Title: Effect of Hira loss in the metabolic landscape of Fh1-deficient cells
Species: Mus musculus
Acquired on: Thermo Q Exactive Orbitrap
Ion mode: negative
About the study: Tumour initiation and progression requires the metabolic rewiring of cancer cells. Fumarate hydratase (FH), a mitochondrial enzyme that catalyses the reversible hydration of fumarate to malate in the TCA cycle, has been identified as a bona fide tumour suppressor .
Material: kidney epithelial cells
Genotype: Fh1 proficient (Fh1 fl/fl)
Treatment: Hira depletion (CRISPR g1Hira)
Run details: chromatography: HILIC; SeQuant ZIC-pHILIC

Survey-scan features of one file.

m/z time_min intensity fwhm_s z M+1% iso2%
131.046 7.97 1.4e5 19 - - -
103.040 7.97 1.4e5 32 - - -
233.925 7.97 1.2e5 6 - - -
193.062 7.97 9.2e4 13 - - -
212.093 7.97 9.1e4 29 - - -
100.971 7.97 8.8e4 12 - - -
165.041 7.99 1.2e6 51 - - -
209.935 7.99 1.1e6 5 - - -
211.002 7.99 1.0e6 8 - - -
417.181 7.99 9.7e5 6 1 20 34
162.041 7.99 8.0e5 8 - - -
171.067 7.99 6.5e5 64 - - -
152.036 7.99 5.7e5 53 - - -
290.089 7.99 5.2e5 5 - - -
363.024 7.99 5.0e5 6 - - -
362.104 7.99 4.5e5 5 - - -
156.067 7.99 4.4e5 85 - - -
211.932 7.99 3.9e5 5 - - -
111.020 7.99 3.9e5 9 - - -
246.047 7.99 3.8e5 7 - - -
259.130 7.99 3.3e5 7 - - -
164.036 7.99 3.2e5 66 - - -
152.872 7.99 3.1e5 6 - - -
232.094 7.99 2.7e5 6 - - -
457.146 7.99 2.6e5 6 - - -
239.004 7.99 2.6e5 5 - - -
306.077 7.99 2.5e5 6 - - -
268.902 7.99 2.5e5 5 - - -
187.098 7.99 2.4e5 45 - - -
313.041 7.99 2.3e5 6 - - -
188.093 7.99 2.3e5 7 - - -
219.052 7.99 2.1e5 6 - - -
74.025 7.99 2.1e5 44 - - -
154.869 7.99 1.9e5 5 - - -
123.020 7.99 1.8e5 15 - - -
125.036 7.99 1.6e5 9 - - -
245.067 7.99 1.5e5 39 - - -
154.051 7.99 1.5e5 36 - - -
327.109 7.99 1.5e5 7 - - -
186.078 7.99 1.4e5 63 - - -
252.066 7.99 1.2e5 5 - - -
244.986 7.99 1.2e5 17 - - -
331.150 7.99 1.1e5 7 - - -
126.056 7.99 9.9e4 24 - - -
126.020 7.99 9.7e4 10 - - -
179.047 7.99 9.4e4 15 - - -
136.892 8.01 6.5e5 7 - - -
164.072 8.01 6.4e5 60 - - -
293.177 8.01 6.1e5 21 1 17 -
181.029 8.01 5.8e5 10 - - -
139.052 8.01 5.5e5 27 - - -
159.067 8.01 4.6e5 71 - - -
172.830 8.01 4.3e5 13 - - -
141.020 8.01 2.8e5 57 - - -
329.153 8.01 2.7e5 6 - - -
233.078 8.01 2.5e5 5 - - -
269.104 8.01 2.4e5 69 - - -
215.093 8.01 2.3e5 70 - - -
163.062 8.01 2.2e5 39 - - -
226.109 8.01 2.1e5 17 - - -
180.841 8.01 2.1e5 42 - - -
199.098 8.01 2.0e5 16 - - -
130.957 8.01 1.9e5 5 - - -
135.895 8.01 1.9e5 9 - - -
370.141 8.01 1.8e5 8 - - -
175.061 8.01 1.8e5 8 - - -
168.067 8.01 1.5e5 73 - - -
189.077 8.01 1.4e5 7 - - -
261.056 8.01 1.4e5 6 - - -
422.160 8.01 1.4e5 5 - - -
191.057 8.01 1.4e5 6 - - -
99.022 8.01 1.3e5 7 - - -
128.072 8.01 1.0e5 21 - - -
194.083 8.01 8.8e4 29 - - -
169.834 8.03 1.1e6 9 - - -
167.837 8.03 9.6e5 9 - - -
170.834 8.03 9.0e5 12 - - -
154.037 8.03 8.2e5 8 - - -
371.137 8.03 8.2e5 8 - - -
116.072 8.03 7.6e5 62 - - -
248.974 8.03 6.8e5 187 - - -
325.095 8.03 5.8e5 6 - - -
168.836 8.03 5.6e5 10 - - -
171.832 8.03 5.0e5 10 - - -
176.844 8.03 3.4e5 46 - - -
146.025 8.03 3.0e5 102 - - -
135.971 8.03 2.5e5 103 - - -
143.072 8.03 2.5e5 43 - - -
262.996 8.03 2.3e5 8 - - -
399.133 8.03 2.3e5 6 - - -
260.998 8.03 2.3e5 7 - - -
157.087 8.03 2.3e5 109 - - -
174.829 8.03 1.7e5 5 - - -
197.808 8.03 1.7e5 9 - - -
195.811 8.03 1.6e5 7 - - -
124.122 8.03 1.6e5 42 - - -
324.099 8.03 1.5e5 7 - - -
224.013 8.03 1.4e5 6 - - -
151.051 8.03 1.2e5 16 - - -
252.885 8.03 1.1e5 9 3 67 -
288.994 8.03 1.1e5 7 - - -
152.072 8.03 9.4e4 45 - - -
185.119 8.03 8.9e4 24 - - -
138.020 8.05 1.0e6 197 - - -
205.072 8.05 2.3e5 12 - - -
171.103 8.05 2.2e5 52 - - -
155.035 8.05 2.0e5 93 - - -
256.237 8.05 1.5e5 38 - - -
328.156 8.05 1.1e5 40 - - -
173.829 8.05 1.1e5 9 - - -
290.991 8.05 1.1e5 8 - - -
117.056 8.05 1.0e5 23 - - -
133.087 8.05 8.9e4 38 - - -
73.029 8.07 4.5e5 30 - - -
110.025 8.07 3.2e5 58 - - -
194.906 8.07 2.1e5 16 - - -
125.900 8.07 1.3e5 8 - - -
303.059 8.07 1.3e5 6 - - -
167.054 8.07 1.2e5 14 - - -
114.056 8.09 4.4e5 106 - - -
148.044 8.09 2.5e5 45 - - -
151.040 8.09 1.8e5 50 - - -
174.829 8.09 1.4e5 10 - - -
155.072 8.09 9.3e4 24 - - -
100.004 8.09 8.9e4 24 - - -
335.050 8.11 1.2e6 7 1 10 -
185.155 8.11 2.0e5 62 - - -
206.047 8.11 1.6e5 16 - - -
307.036 8.11 1.3e5 8 - - -
168.019 8.11 1.1e5 8 - - -
199.134 8.11 9.1e4 27 - - -
222.792 8.13 2.0e5 35 - - -
227.202 8.13 1.5e5 42 - - -
220.793 8.13 1.4e5 30 - - -
254.883 8.13 1.0e5 9 - - -
249.171 8.15 1.3e5 19 - - -
213.186 8.15 9.4e4 30 - - -
129.092 8.16 9.2e5 78 - - -
80.965 8.16 3.4e5 17 - - -
161.057 8.16 3.1e5 15 - - -
80.917 8.16 2.7e5 15 - - -
156.013 8.16 2.5e5 187 - - -
178.844 8.18 2.4e5 51 - - -
224.791 8.18 1.5e5 20 - - -
102.038 8.18 1.3e5 34 - - -
344.103 8.18 1.1e5 13 - - -
71.014 8.20 5.6e5 6 - - -
202.073 8.20 3.5e5 13 - - -
87.045 8.22 1.0e6 115 - - -
103.999 8.22 8.1e5 61 - - -
178.840 8.22 1.3e5 27 - - -
167.054 8.22 1.2e5 12 - - -
289.105 8.22 1.0e5 10 - - -
168.050 8.24 6.7e5 105 - - -
123.057 8.24 1.5e5 23 - - -
397.117 8.24 1.4e5 20 - - -
96.977 8.24 1.4e5 36 - - -
99.056 8.24 1.3e5 35 - - -
130.088 8.26 1.3e6 173 - - -
323.080 8.26 2.9e5 42 - - -
353.091 8.26 1.4e5 20 - - -
125.900 8.28 2.8e5 22 - - -
261.984 8.28 1.0e5 16 - - -
277.051 8.30 8.9e4 32 - - -
71.014 8.32 1.2e6 5 - - -
353.110 8.32 1.5e5 36 - - -
253.087 8.34 6.0e5 63 - - -
368.125 8.34 5.2e5 33 - - -
192.052 8.34 3.1e5 10 - - -
127.051 8.34 1.2e5 39 - - -
260.981 8.36 1.2e6 48 - - -
275.055 8.36 2.9e5 22 - - -
307.085 8.36 1.7e5 12 - - -
136.892 8.36 1.6e5 6 - - -
113.061 8.36 1.6e5 69 - - -
601.233 8.36 1.6e5 24 - - -
78.958 8.36 1.3e5 10 - - -
126.905 8.36 1.1e5 25 - - -
131.091 8.36 1.1e5 29 - - -
293.011 8.38 6.1e5 30 - - -
202.084 8.38 2.7e5 15 - - -
215.019 8.38 1.3e5 13 - - -
99.022 8.38 1.1e5 5 - - -
79.956 8.38 1.1e5 28 - - -
239.078 8.38 1.0e5 22 - - -
155.108 8.38 9.7e4 45 - - -
377.143 8.40 2.3e5 37 - - -
256.087 8.40 1.5e5 37 - - -
141.092 8.40 1.4e5 58 - - -
125.097 8.40 1.4e5 44 - - -
433.093 8.40 1.3e5 7 - - -
184.109 8.40 1.2e5 16 - - -
92.022 8.40 1.1e5 17 - - -
171.020 8.40 1.1e5 42 - - -
153.017 8.40 9.3e4 9 - - -
211.134 8.40 9.2e4 31 - - -
85.029 8.42 7.9e5 23 - - -
427.127 8.42 3.2e5 29 - - -
784.151 8.42 1.9e5 10 - - -
132.067 8.42 1.1e5 9 - - -
522.200 8.42 1.1e5 12 - - -
255.088 8.42 9.6e4 12 - - -
122.033 8.42 9.4e4 29 - - -
78.919 8.43 4.0e5 44 - - -
232.094 8.43 3.5e5 23 - - -
141.003 8.43 2.3e5 33 - - -
217.039 8.43 2.1e5 12 - - -
100.986 8.43 2.0e5 42 - - -
172.143 8.43 1.9e5 49 - - -
95.976 8.43 1.5e5 9 - - -
211.062 8.43 1.5e5 32 - - -
155.002 8.43 1.4e5 36 - - -
174.947 8.43 1.1e5 32 - - -
188.057 8.45 2.9e5 16 - - -
166.047 8.45 9.0e4 12 - - -
168.059 8.45 8.9e4 30 - - -
164.083 8.45 8.8e4 38 - - -
87.009 8.47 1.1e6 87 - - -
282.034 8.47 4.3e5 37 - - -
541.072 8.47 1.8e5 20 - - -
319.071 8.47 1.6e5 23 - - -
239.023 8.47 1.5e5 15 - - -
73.029 8.49 4.2e5 6 - - -
80.917 8.49 3.9e5 22 - - -
300.113 8.49 2.6e5 27 - - -
438.985 8.49 1.5e5 24 - - -
426.131 8.49 1.3e5 15 - - -
148.991 8.49 1.0e5 9 - - -
188.068 8.49 9.7e4 13 - - -
297.154 8.49 9.6e4 29 - - -
463.095 8.51 9.7e5 20 1 21 -
360.012 8.51 3.6e5 39 - - -
462.098 8.51 2.5e5 20 - - -
145.124 8.51 1.1e5 25 - - -
210.081 8.53 2.4e5 23 - - -
326.146 8.53 1.5e5 10 - - -
473.241 8.53 1.4e5 35 - - -
381.103 8.53 1.1e5 13 - - -
270.101 8.53 8.8e4 9 - - -
390.145 8.55 9.8e5 44 1 15 -
167.058 8.55 7.9e5 148 - - -
215.025 8.55 4.9e5 28 - - -
370.125 8.55 2.9e5 39 - - -
308.058 8.55 2.6e5 29 - - -
295.008 8.55 2.2e5 28 - - -
110.000 8.55 9.9e4 17 - - -
444.087 8.57 3.3e5 33 - - -
307.085 8.57 1.5e5 12 - - -
146.082 8.57 1.3e5 8 - - -
325.185 8.57 1.2e5 24 - - -
85.029 8.59 7.6e5 10 - - -
273.121 8.59 6.6e5 16 - - -
125.900 8.59 2.2e5 23 - - -
383.115 8.59 1.7e5 12 - - -
99.022 8.59 1.1e5 10 - - -
258.983 8.61 1.2e6 50 1 10 -
73.029 8.61 4.5e5 7 - - -
222.062 8.61 4.4e5 46 - - -
169.087 8.61 4.4e5 188 - - -
140.011 8.61 2.2e5 35 - - -
172.001 8.61 1.3e5 35 - - -
403.083 8.61 1.1e5 8 - - -
307.041 8.61 9.0e4 53 - - -
74.025 8.63 5.9e5 5 - - -
158.127 8.63 2.6e5 245 - - -
259.083 8.63 2.3e5 46 - - -
172.993 8.63 1.9e5 28 - - -
212.054 8.63 1.3e5 16 - - -
167.054 8.63 1.1e5 16 - - -
248.055 8.65 5.9e5 9 - - -
310.130 8.65 4.6e5 46 - - -
292.073 8.65 4.4e5 5 - - -
240.088 8.65 2.9e5 103 - - -
72.993 8.65 2.4e5 52 - - -
381.204 8.65 2.0e5 47 - - -
419.012 8.65 1.5e5 6 - - -
231.052 8.65 1.1e5 14 - - -
177.092 8.65 1.1e5 10 - - -
486.165 8.66 4.9e5 17 - - -
243.088 8.66 4.7e5 100 - - -
282.099 8.66 2.8e5 87 - - -
200.054 8.66 2.4e5 16 - - -
342.135 8.66 1.7e5 16 - - -
540.228 8.66 1.7e5 7 - - -
86.025 8.66 1.6e5 61 - - -
367.137 8.66 1.6e5 30 - - -
470.180 8.66 1.6e5 5 - - -
243.056 8.66 1.6e5 21 - - -
468.154 8.66 1.6e5 10 - - -
216.060 8.66 1.5e5 30 - - -
358.137 8.66 1.2e5 7 - - -
211.084 8.68 1.1e6 15 1 6 -
74.025 8.68 1.0e6 10 - - -
259.092 8.68 9.2e5 11 - - -
280.104 8.68 8.9e5 11 - - -
74.530 8.68 7.3e5 15 - - -
417.190 8.68 5.7e5 39 - - -
367.082 8.68 3.6e5 29 - - -
245.096 8.68 3.6e5 9 - - -
292.017 8.68 2.9e5 15 - - -
340.071 8.68 2.9e5 9 - - -
307.095 8.68 2.2e5 17 - - -
178.018 8.68 1.6e5 10 - - -
266.152 8.68 1.2e5 13 - - -
202.073 8.68 1.2e5 20 - - -
485.169 8.68 1.2e5 8 - - -
354.073 8.68 1.2e5 17 - - -
140.035 8.68 1.2e5 6 - - -
91.529 8.68 1.2e5 25 - - -
244.099 8.68 1.2e5 8 - - -
376.158 8.68 1.2e5 6 - - -
125.900 8.70 3.0e5 21 - - -
99.009 8.70 2.5e5 40 - - -
300.131 8.70 2.2e5 13 - - -
308.116 8.70 1.9e5 8 - - -
196.029 8.70 1.6e5 14 - - -
344.151 8.70 1.1e5 13 - - -
118.047 8.72 7.0e5 14 - - -
118.045 8.72 3.8e5 11 - - -
296.115 8.72 2.6e5 61 - - -
79.956 8.72 1.8e5 11 - - -
461.161 8.72 1.6e5 7 - - -
322.096 8.72 1.6e5 11 - - -
271.083 8.72 1.5e5 16 - - -
97.030 8.72 1.5e5 54 - - -
118.044 8.72 1.5e5 11 - - -
136.992 8.74 1.1e6 55 - - -
375.155 8.74 5.6e5 14 - - -
91.778 8.74 4.7e5 30 - - -
73.029 8.74 4.7e5 55 - - -
446.086 8.74 2.4e5 36 - - -
118.084 8.74 2.3e5 14 - - -
454.242 8.74 1.5e5 11 - - -
522.200 8.74 1.5e5 8 - - -
402.089 8.74 1.4e5 13 - - -
194.119 8.74 1.4e5 13 - - -
110.976 8.74 1.3e5 13 - - -
406.172 8.74 1.2e5 11 - - -
85.009 8.74 1.2e5 13 - - -
586.243 8.74 1.2e5 9 - - -
195.042 8.74 1.1e5 17 - - -
87.009 8.76 1.0e6 10 - - -
382.105 8.76 7.5e5 20 - - -
418.173 8.76 3.5e5 52 - - -
244.120 8.76 2.9e5 84 - - -
376.093 8.76 2.3e5 13 - - -
274.178 8.76 2.2e5 11 - - -
384.120 8.76 2.0e5 6 - - -
247.138 8.76 1.7e5 10 - - -
449.167 8.76 1.2e5 13 - - -
487.169 8.76 1.2e5 10 - - -
245.103 8.76 1.1e5 15 - - -
265.149 8.78 7.2e5 40 - - -
119.048 8.78 3.8e5 14 - - -
330.143 8.78 1.9e5 6 - - -
445.084 8.80 1.2e6 37 - - -
277.034 8.80 8.1e5 32 - - -
385.117 8.80 4.6e5 29 - - -
90.028 8.80 2.8e5 16 - - -
367.087 8.80 2.5e5 26 - - -
370.114 8.80 2.1e5 25 - - -
401.077 8.80 2.1e5 32 - - -
225.062 8.80 2.1e5 9 - - -
330.123 8.80 2.0e5 40 - - -
177.041 8.80 1.8e5 18 - - -
99.045 8.80 1.8e5 61 - - -
418.190 8.80 1.7e5 25 - - -
277.087 8.80 1.4e5 8 - - -
399.132 8.82 1.6e5 12 - - -
158.054 8.82 1.4e5 9 - - -
174.077 8.82 1.3e5 18 - - -
391.066 8.82 1.3e5 6 - - -
199.134 8.82 1.2e5 7 - - -
400.130 8.82 1.1e5 9 - - -
131.035 8.84 1.0e6 59 - - -
149.046 8.84 5.1e5 45 - - -
239.060 8.84 1.7e5 9 - - -
149.097 8.84 1.3e5 28 - - -
107.050 8.84 1.2e5 12 - - -
270.101 8.84 1.0e5 13 - - -
294.180 8.84 9.0e4 13 - - -
310.115 8.86 1.2e6 8 - - -
85.029 8.86 8.7e5 10 - - -
360.123 8.86 3.3e5 15 - - -
125.025 8.86 3.0e5 53 - - -
116.929 8.86 2.5e5 53 - - -
647.248 8.86 1.3e5 9 - - -
140.987 8.86 1.1e5 12 - - -
126.056 8.86 1.0e5 14 - - -
308.099 8.88 1.0e6 23 1 14 -
162.049 8.88 3.4e5 69 - - -
211.002 8.88 1.9e5 8 - - -
386.183 8.88 1.5e5 8 - - -
272.115 8.88 1.2e5 59 - - -
87.009 8.89 1.2e6 15 - - -
83.014 8.89 2.5e5 50 - - -
93.019 8.89 8.9e4 10 - - -
96.970 8.91 1.2e6 7 - - -
205.053 8.91 3.9e5 45 - - -
217.038 8.91 1.9e5 9 - - -
